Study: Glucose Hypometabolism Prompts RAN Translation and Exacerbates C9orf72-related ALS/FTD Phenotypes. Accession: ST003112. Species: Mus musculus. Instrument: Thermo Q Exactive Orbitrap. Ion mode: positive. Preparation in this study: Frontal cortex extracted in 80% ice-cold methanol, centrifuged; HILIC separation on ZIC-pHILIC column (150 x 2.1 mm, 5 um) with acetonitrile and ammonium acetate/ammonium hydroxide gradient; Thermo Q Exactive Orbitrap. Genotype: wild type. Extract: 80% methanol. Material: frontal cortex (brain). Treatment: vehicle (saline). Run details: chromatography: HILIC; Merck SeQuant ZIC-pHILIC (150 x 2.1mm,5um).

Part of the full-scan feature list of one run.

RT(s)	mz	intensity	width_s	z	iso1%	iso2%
496	236.072	2.5e4	13	-	-	-
496	137.059	1.7e4	12	-	-	-
497	324.127	8.2e4	12	-	-	-
497	292.101	4.9e4	10	-	-	-
497	381.084	2.5e4	7	-	-	-
497	159.099	2.0e4	11	-	-	-
497	160.180	1.9e4	15	-	-	-
498	206.991	6.0e4	92	-	-	-
498	139.017	5.3e4	24	-	-	-
498	228.083	4.5e4	10	-	-	-
498	175.057	2.2e4	7	-	-	-
500	346.109	6.6e4	12	-	-	-
500	274.091	4.8e4	12	-	-	-
500	92.070	2.2e4	15	-	-	-
500	260.196	1.8e4	9	-	-	-
501	147.117	2.5e5	16	-	-	-
501	215.063	9.5e4	10	-	-	-
501	179.048	8.8e4	18	-	-	-
501	215.039	7.2e4	11	-	-	-
501	325.037	7.0e4	9	-	-	-
501	269.043	5.8e4	9	-	-	-
501	180.044	5.0e4	29	-	-	-
501	256.016	3.9e4	13	-	-	-
501	184.045	3.5e4	11	-	-	-
501	128.081	3.3e4	16	-	-	-
501	347.155	3.1e4	9	-	-	-
501	360.046	2.7e4	6	-	-	-
501	247.003	2.5e4	17	-	-	-
501	261.120	2.4e4	6	-	-	-
501	170.117	2.3e4	7	-	-	-
501	170.081	2.1e4	7	-	-	-
501	226.047	1.9e4	6	-	-	-
501	197.980	1.9e4	7	-	-	-
502	175.022	1.2e5	15	-	-	-
502	104.096	8.0e4	15	-	-	-
502	369.137	5.4e4	10	-	-	-
502	109.076	5.4e4	43	-	-	-
502	216.048	4.7e4	7	-	-	-
502	310.070	3.6e4	5	-	-	-
502	122.081	2.6e4	20	-	-	-
502	129.146	2.5e4	11	-	-	-
502	107.114	2.1e4	7	-	-	-
503	189.123	2.2e5	11	-	-	-
503	146.165	1.4e5	61	-	-	-
503	310.175	1.3e5	32	-	-	-
503	174.013	1.3e5	12	-	-	-
503	369.212	1.1e5	18	1	28	-
503	250.050	7.4e4	11	-	-	-
503	104.083	4.8e4	13	-	-	-
503	104.128	4.6e4	5	-	-	-
503	238.030	4.0e4	6	-	-	-
503	357.212	3.9e4	12	-	-	-
503	104.085	3.8e4	9	-	-	-
503	147.076	3.8e4	16	-	-	-
503	291.025	3.5e4	11	-	-	-
503	211.105	3.5e4	10	-	-	-
503	104.137	3.4e4	9	-	-	-
503	195.995	3.4e4	7	-	-	-
503	207.077	2.8e4	12	-	-	-
503	303.055	2.6e4	6	-	-	-
503	99.091	2.2e4	24	-	-	-
505	197.004	1.2e5	15	-	-	-
505	225.071	1.1e5	80	-	-	-
505	227.113	7.7e4	12	-	-	-
505	247.078	6.0e4	10	-	-	-
505	127.061	4.0e4	15	-	-	-
505	393.295	3.5e4	13	-	-	-
505	214.005	3.5e4	7	-	-	-
506	141.065	2.2e5	13	-	-	-
506	175.107	1.3e5	12	-	-	-
506	96.044	7.5e4	92	-	-	-
506	178.107	5.1e4	15	-	-	-
507	172.152	9.0e4	151	-	-	-
507	191.102	5.5e4	12	-	-	-
508	161.130	1.1e5	6	-	-	-
508	219.133	2.5e4	7	-	-	-
509	184.093	1.3e5	9	-	-	-
509	156.076	7.9e4	92	-	-	-
509	103.039	7.2e4	7	-	-	-
509	186.184	6.1e4	12	-	-	-
509	227.042	6.0e4	9	-	-	-
509	274.186	3.4e4	7	-	-	-
512	212.127	2.4e5	9	-	-	-
512	106.045	6.7e4	93	-	-	-
513	233.050	5.6e4	7	-	-	-
514	172.059	6.4e4	9	-	-	-
514	180.044	5.1e4	32	-	-	-
514	234.982	2.4e4	14	-	-	-
514	316.079	1.9e4	47	-	-	-
516	243.182	2.8e5	5	-	-	-
516	167.048	8.2e4	38	-	-	-
516	338.883	1.8e4	6	-	-	-
517	147.117	1.9e5	13	-	-	-
517	247.003	5.3e4	10	-	-	-
518	124.075	2.2e5	11	-	-	-
518	107.966	8.1e4	11	-	-	-
518	144.927	6.9e4	26	-	-	-
519	104.121	1.2e5	11	-	-	-
519	104.092	9.8e4	11	-	-	-
519	104.127	4.7e4	7	-	-	-
519	311.021	3.6e4	6	-	-	-
521	104.094	2.1e5	14	-	-	-
521	104.118	1.9e5	16	-	-	-
521	217.154	1.4e5	13	-	-	-
521	204.994	1.1e5	34	-	-	-
521	182.089	4.9e4	5	-	-	-
521	146.123	4.7e4	4	-	-	-
522	147.117	2.1e5	11	-	-	-
522	119.049	1.4e5	14	-	-	-
522	144.101	1.3e5	13	-	-	-
522	122.071	1.1e5	13	-	-	-
522	223.107	9.4e4	14	-	-	-
522	104.135	7.8e4	9	-	-	-
522	261.143	6.9e4	6	-	-	-
522	262.981	6.9e4	51	-	-	-
522	149.070	6.1e4	47	-	-	-
522	139.017	5.5e4	23	-	-	-
522	164.070	4.8e4	15	-	-	-
522	146.111	4.3e4	10	-	-	-
522	280.048	4.1e4	13	-	-	-
522	104.130	3.8e4	6	-	-	-
522	104.127	3.6e4	8	-	-	-
522	611.182	3.1e4	6	1	36	-
522	537.164	3.0e4	40	-	-	-
523	226.044	3.1e5	11	1	13	-
523	123.044	2.0e5	14	-	-	-
523	118.065	8.2e4	18	-	-	-
523	179.063	5.6e4	43	-	-	-
523	145.133	5.0e4	20	-	-	-
523	139.086	4.7e4	42	-	-	-
523	242.018	3.6e4	9	-	-	-
523	121.064	3.1e4	5	-	-	-
523	148.993	3.1e4	8	-	-	-
523	183.077	2.9e4	11	-	-	-
523	305.097	2.8e4	14	-	-	-
523	400.886	2.6e4	13	-	-	-
523	429.099	2.5e4	6	-	-	-
524	146.165	1.9e5	37	-	-	-
524	200.022	1.4e5	112	-	-	-
524	147.044	1.3e5	14	-	-	-
524	150.112	7.5e4	13	-	-	-
524	136.112	6.0e4	52	-	-	-
524	208.074	5.9e4	29	-	-	-
524	302.030	3.1e4	9	-	-	-
524	161.107	3.0e4	9	-	-	-
524	192.024	2.6e4	6	-	-	-
524	248.026	2.5e4	9	-	-	-
524	384.032	2.4e4	11	-	-	-
526	116.107	3.5e5	19	1	9	-
526	129.065	7.0e4	43	-	-	-
526	184.045	3.6e4	9	-	-	-
526	96.063	3.5e4	42	-	-	-
526	185.021	3.4e4	31	-	-	-
526	79.989	3.4e4	46	-	-	-
526	343.056	2.7e4	11	-	-	-
526	153.102	2.5e4	42	-	-	-
526	143.117	2.5e4	42	-	-	-
526	187.180	2.4e4	40	-	-	-
526	118.122	2.2e4	41	-	-	-
526	227.069	1.9e4	15	-	-	-
526	227.063	1.9e4	10	-	-	-
527	241.049	3.3e5	138	1	10	-
527	143.081	1.2e5	15	-	-	-
527	183.073	8.7e4	10	-	-	-
527	207.078	3.2e4	32	-	-	-
527	226.090	3.2e4	16	-	-	-
527	156.101	3.0e4	11	-	-	-
528	160.096	4.7e4	40	-	-	-
528	151.086	4.6e4	48	-	-	-
528	131.117	3.1e4	40	-	-	-
528	158.165	2.6e4	33	-	-	-
528	354.283	2.2e4	40	-	-	-
528	218.033	1.8e4	33	-	-	-
529	100.112	2.1e5	23	-	-	-
529	357.212	8.5e4	16	-	-	-
529	257.123	4.7e4	15	-	-	-
529	120.102	4.6e4	13	-	-	-
529	244.057	4.5e4	13	-	-	-
529	84.044	3.9e4	45	-	-	-
529	157.133	3.4e4	40	-	-	-
529	161.084	2.9e4	8	-	-	-
529	140.081	2.6e4	36	-	-	-
529	196.003	2.0e4	27	-	-	-
529	208.127	1.9e4	36	-	-	-
531	115.086	9.4e4	45	-	-	-
531	248.169	6.9e4	46	-	-	-
531	141.102	3.8e4	38	-	-	-
531	183.061	3.6e4	41	-	-	-
531	162.089	2.9e4	13	-	-	-
531	230.124	2.8e4	9	-	-	-
531	136.021	2.7e4	43	-	-	-
531	327.007	2.1e4	36	-	-	-
531	168.945	2.0e4	19	-	-	-
531	240.065	1.9e4	38	-	-	-
531	142.049	1.8e4	37	-	-	-
531	538.161	1.8e4	11	-	-	-
532	244.093	1.4e5	14	-	-	-
532	246.144	7.2e4	10	-	-	-
532	272.026	4.2e4	11	-	-	-
532	431.248	4.0e4	9	-	-	-
532	107.049	4.0e4	18	-	-	-
532	125.090	3.3e4	37	-	-	-
532	307.035	2.6e4	8	-	-	-
532	247.096	2.6e4	46	-	-	-
532	179.994	2.6e4	35	-	-	-
532	153.077	2.3e4	20	-	-	-
532	76.075	2.2e4	35	-	-	-
532	388.988	1.9e4	9	-	-	-
532	164.929	1.8e4	9	-	-	-
533	231.000	3.5e5	11	-	-	-
533	134.081	2.2e5	13	-	-	-
533	198.112	8.6e4	49	-	-	-
533	352.122	7.2e4	10	-	-	-
533	204.062	6.4e4	10	-	-	-
533	395.046	5.7e4	6	-	-	-
533	245.089	5.5e4	8	-	-	-
533	227.113	5.3e4	11	-	-	-
533	165.113	4.7e4	42	-	-	-
533	87.044	4.4e4	28	-	-	-
533	291.009	4.3e4	10	-	-	-
533	112.039	4.1e4	22	-	-	-
533	439.010	4.0e4	9	-	-	-
533	110.060	3.9e4	48	-	-	-
533	368.109	3.8e4	6	-	-	-
533	373.064	3.5e4	6	-	-	-
533	374.104	3.4e4	10	-	-	-
533	194.048	3.3e4	9	-	-	-
533	425.014	2.5e4	5	-	-	-
533	163.125	2.2e4	13	-	-	-
533	224.991	2.1e4	6	-	-	-
533	168.113	2.1e4	33	-	-	-
533	235.080	2.1e4	50	-	-	-
533	98.060	1.9e4	35	-	-	-
533	251.184	1.9e4	35	-	-	-
533	300.154	1.9e4	11	-	-	-
534	154.026	2.9e5	9	-	-	-
534	162.076	1.0e5	13	-	-	-
534	417.028	8.4e4	9	-	-	-
534	250.050	8.1e4	9	-	-	-
534	146.081	7.6e4	43	-	-	-
534	184.071	6.8e4	9	-	-	-
534	286.995	6.8e4	9	-	-	-
534	334.973	6.5e4	11	-	-	-
534	312.991	6.3e4	11	-	-	-
534	129.102	6.3e4	31	-	-	-
534	246.973	5.6e4	11	-	-	-
534	179.048	5.3e4	30	-	-	-
534	420.104	5.1e4	9	-	-	-
534	171.089	4.8e4	11	-	-	-
534	180.068	4.1e4	9	-	-	-
534	185.064	3.2e4	11	-	-	-
534	97.039	3.0e4	47	-	-	-
534	140.047	2.5e4	8	-	-	-
534	272.999	2.4e4	9	-	-	-
534	188.127	2.4e4	38	-	-	-
534	291.117	2.4e4	22	-	-	-
534	92.070	2.4e4	35	-	-	-
534	173.128	1.9e4	41	-	-	-
534	189.123	1.9e4	33	-	-	-
534	252.981	1.8e4	9	-	-	-
534	159.099	1.8e4	35	-	-	-
536	121.039	8.5e4	11	-	-	-
536	180.076	3.7e4	11	-	-	-
536	405.198	3.6e4	38	-	-	-
536	265.013	3.5e4	6	-	-	-
536	224.112	3.3e4	15	-	-	-
536	153.065	3.2e4	31	-	-	-
536	313.002	3.1e4	13	-	-	-
536	269.106	2.8e4	31	-	-	-
536	127.061	2.8e4	35	-	-	-
536	326.030	2.7e4	6	-	-	-
536	230.230	2.7e4	47	-	-	-
536	164.091	2.5e4	18	-	-	-
536	684.200	2.4e4	45	-	-	-
536	199.107	2.2e4	40	-	-	-
536	261.120	2.0e4	35	-	-	-
536	274.186	1.9e4	15	-	-	-
537	197.089	2.8e5	13	1	8	-
537	103.086	1.4e5	45	-	-	-
537	294.144	9.6e4	13	-	-	-
537	190.107	9.6e4	33	-	-	-
537	213.123	8.1e4	26	-	-	-
537	112.075	7.1e4	24	-	-	-
537	167.081	5.9e4	45	-	-	-
537	230.113	4.2e4	12	-	-	-
537	218.102	4.0e4	11	-	-	-
537	145.097	4.0e4	35	-	-	-
537	393.296	3.3e4	40	-	-	-
537	161.117	3.0e4	40	-	-	-
537	86.099	2.9e4	13	-	-	-
537	134.071	2.9e4	32	-	-	-
537	176.104	2.6e4	12	-	-	-
537	178.107	2.3e4	13	-	-	-
537	288.143	2.0e4	8	-	-	-
538	84.081	3.2e5	21	1	7	-
538	218.113	1.2e5	14	-	-	-
538	122.060	6.2e4	33	-	-	-
538	406.130	6.0e4	15	-	-	-
538	213.063	5.0e4	12	-	-	-
538	169.097	4.8e4	35	-	-	-
538	88.112	3.9e4	45	-	-	-
538	271.073	3.2e4	35	-	-	-
538	94.065	2.9e4	47	-	-	-
538	293.134	2.8e4	13	-	-	-
538	127.122	2.5e4	15	-	-	-
538	272.133	2.0e4	6	-	-	-
538	147.055	1.9e4	36	-	-	-
538	257.148	1.8e4	31	-	-	-
540	277.088	8.7e4	13	-	-	-
540	168.122	6.6e4	46	-	-	-
540	177.086	5.4e4	13	-	-	-
540	231.133	4.6e4	28	-	-	-
540	117.065	4.1e4	33	-	-	-
540	152.081	3.2e4	42	-	-	-
540	138.066	2.2e4	37	-	-	-
540	147.983	2.0e4	35	-	-	-
540	152.047	1.8e4	6	-	-	-
541	340.197	7.7e4	13	-	-	-
541	180.101	5.5e4	37	-	-	-
541	185.114	5.3e4	48	-	-	-
541	172.133	3.9e4	42	-	-	-
541	277.121	2.5e4	13	-	-	-
541	338.181	2.3e4	13	-	-	-
541	154.049	2.3e4	33	-	-	-
541	184.107	2.1e4	35	-	-	-
541	150.091	2.1e4	38	-	-	-
542	441.153	3.4e4	17	-	-	-
542	126.066	3.3e4	40	-	-	-
542	191.163	2.5e4	40	-	-	-
542	241.128	2.3e4	12	-	-	-
542	200.102	2.2e4	12	-	-	-
543	205.068	1.9e5	12	-	-	-
543	258.109	1.6e5	10	-	-	-
543	105.074	8.2e4	35	-	-	-
543	142.086	3.1e4	36	-	-	-
543	210.088	3.0e4	9	-	-	-
543	174.112	2.6e4	35	-	-	-
543	186.995	2.4e4	26	-	-	-
545	170.969	1.4e5	12	-	-	-
545	160.071	6.3e4	10	-	-	-
545	211.996	5.0e4	12	-	-	-
545	168.065	4.4e4	41	-	-	-
545	186.943	2.4e4	13	-	-	-
545	466.918	1.9e4	10	-	-	-
545	202.107	1.8e4	22	-	-	-
546	268.103	2.9e5	36	-	-	-
546	104.111	7.6e4	6	-	-	-
546	176.139	4.3e4	21	-	-	-
546	173.078	4.0e4	31	-	-	-
546	241.154	3.5e4	42	-	-	-
546	220.117	2.6e4	25	-	-	-
546	215.063	2.1e4	9	-	-	-
547	596.215	1.1e5	12	1	26	-
547	158.081	6.6e4	17	-	-	-
547	188.139	6.1e4	17	-	-	-
547	248.123	5.0e4	14	-	-	-
547	128.081	4.4e4	38	-	-	-
547	407.109	4.2e4	13	-	-	-
547	235.128	3.6e4	12	-	-	-
547	135.055	3.1e4	37	-	-	-
547	216.133	3.0e4	10	-	-	-
547	298.096	1.8e4	18	-	-	-
549	174.033	1.6e5	24	-	-	-
549	194.102	1.4e5	12	-	-	-
549	207.123	1.4e5	47	-	-	-
549	140.070	1.3e5	14	-	-	-
549	203.014	4.6e4	16	-	-	-
549	191.102	4.2e4	13	-	-	-
549	204.097	3.7e4	12	-	-	-
549	290.268	2.8e4	38	-	-	-
549	174.076	2.4e4	30	-	-	-
549	281.112	1.9e4	19	-	-	-
550	147.076	1.6e5	31	-	-	-
550	290.159	1.4e5	19	1	12	-
550	90.091	1.2e5	40	-	-	-
550	284.134	5.8e4	18	-	-	-
550	232.128	5.3e4	10	-	-	-
550	145.985	4.4e4	38	-	-	-
550	150.054	3.9e4	35	-	-	-
550	224.185	2.5e4	37	-	-	-
550	168.945	2.2e4	22	-	-	-
550	139.122	2.2e4	40	-	-	-
550	233.062	2.0e4	18	-	-	-
550	214.118	1.9e4	10	-	-	-
550	260.123	1.9e4	9	-	-	-
550	173.164	1.8e4	12	-	-	-
551	197.053	2.5e5	12	-	-	-
551	109.076	8.5e4	36	-	-	-
551	204.109	2.6e4	10	-	-	-
551	170.081	2.3e4	37	-	-	-
552	175.071	1.0e5	12	-	-	-
552	158.044	2.8e4	10	-	-	-
552	216.079	2.4e4	32	-	-	-
552	213.026	2.0e4	9	-	-	-
552	165.102	1.9e4	18	-	-	-
552	143.126	1.7e4	33	-	-	-
554	263.159	1.3e5	12	-	-	-
554	124.039	4.3e4	45	-	-	-
554	365.173	3.3e4	13	-	-	-
554	400.886	3.3e4	17	-	-	-
